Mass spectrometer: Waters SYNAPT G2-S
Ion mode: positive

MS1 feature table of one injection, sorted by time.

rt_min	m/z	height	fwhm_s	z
11.04	113.072	2.3e2	72	-
11.12	682.795	5.7e2	72	-
11.12	362.149	4.2e2	156	-
11.12	267.098	3.3e2	136	-
11.12	165.048	3.0e2	156	-
11.12	786.823	3.0e2	43	-
11.12	359.202	2.2e2	31	-
11.12	255.977	1.5e2	24	-
11.18	164.144	3.5e2	36	-
11.18	155.155	3.2e2	162	-
11.18	302.078	3.1e2	49	-
11.18	368.425	2.8e2	76	-
11.18	377.178	2.8e2	64	-
11.18	127.087	2.6e2	59	-
11.18	766.746	2.5e2	39	-
11.18	587.247	2.5e2	28	-
11.18	378.126	2.4e2	24	-
11.26	577.245	3.1e2	35	-
11.26	593.225	2.3e2	41	-
11.31	151.087	4.8e2	95	-
11.31	653.286	3.2e2	64	-
11.31	204.124	3.1e2	87	-
11.31	637.249	3.0e2	31	-
11.31	595.236	2.1e2	72	-
11.39	130.066	5.9e2	154	-
11.39	389.094	5.5e2	36	-
11.39	582.867	4.2e2	31	-
11.39	430.917	4.2e2	39	-
11.39	227.126	4.2e2	92	-
11.39	436.861	3.8e2	16	-
11.39	740.752	3.6e2	95	-
11.39	234.893	3.4e2	20	-
11.39	400.821	2.7e2	60	-
11.39	173.107	2.2e2	56	-
11.39	120.081	2.1e2	56	-
11.39	182.131	2.1e2	33	-
11.39	175.086	1.8e2	48	-
11.45	357.147	1.3e3	28	-
11.45	220.113	4.9e2	36	-
11.45	285.205	4.8e2	36	-
11.45	373.220	4.0e2	48	-
11.45	181.134	3.2e2	48	-
11.45	286.951	3.2e2	154	-
11.45	454.831	2.4e2	36	-
11.45	126.068	2.3e2	36	-
11.45	846.711	1.9e2	24	-
11.51	123.092	1.6e3	239	-
11.51	331.210	4.8e2	98	-
11.51	230.246	4.4e2	36	-
11.51	305.157	4.2e2	92	-
11.51	640.945	3.9e2	15	-
11.51	161.108	3.5e2	116	-
11.51	425.134	3.4e2	64	-
11.51	164.107	2.7e2	48	-
11.51	672.767	2.5e2	36	-
11.51	172.112	2.4e2	15	-
11.51	206.129	2.2e2	64	-
11.51	150.092	2.0e2	41	-
11.51	273.132	1.7e2	28	-
11.59	373.121	1.2e3	36	1
11.59	187.095	5.2e2	41	-
11.59	258.139	3.2e2	80	-
11.59	724.787	3.2e2	28	-
11.59	181.115	3.2e2	107	-
11.59	593.219	3.1e2	67	-
11.59	808.742	2.1e2	107	-
11.59	376.258	2.0e2	24	-
11.64	360.240	4.9e2	28	-
11.64	485.303	4.1e2	36	-
11.64	304.300	3.9e2	224	-
11.64	141.103	3.2e2	68	-
11.64	251.102	2.6e2	51	-
11.72	279.094	1.7e3	39	-
11.72	779.152	1.4e3	16	1
11.72	377.120	1.2e3	163	-
11.72	213.146	7.2e2	275	-
11.72	167.119	3.9e2	207	-
11.72	441.298	3.4e2	67	-
11.72	435.165	3.1e2	39	-
11.72	400.218	3.1e2	88	-
11.72	361.242	3.1e2	39	-
11.72	258.279	3.0e2	64	-
11.72	343.172	2.7e2	79	-
11.72	175.124	2.7e2	59	-
11.72	683.282	2.5e2	20	-
11.72	200.118	1.7e2	41	-
11.72	401.218	1.5e2	39	-
11.78	215.126	2.4e3	244	-
11.78	122.097	1.3e3	223	-
11.78	178.134	5.3e2	103	-
11.78	103.076	3.9e2	192	-
11.78	189.052	3.0e2	64	-
11.86	802.795	5.1e2	79	-
11.86	549.194	4.0e2	180	-
11.86	817.674	3.9e2	41	-
11.86	220.110	3.9e2	72	-
11.86	714.748	3.5e2	31	-
11.86	104.071	3.2e2	31	-
11.86	114.092	3.0e2	103	-
11.86	684.201	2.9e2	35	-
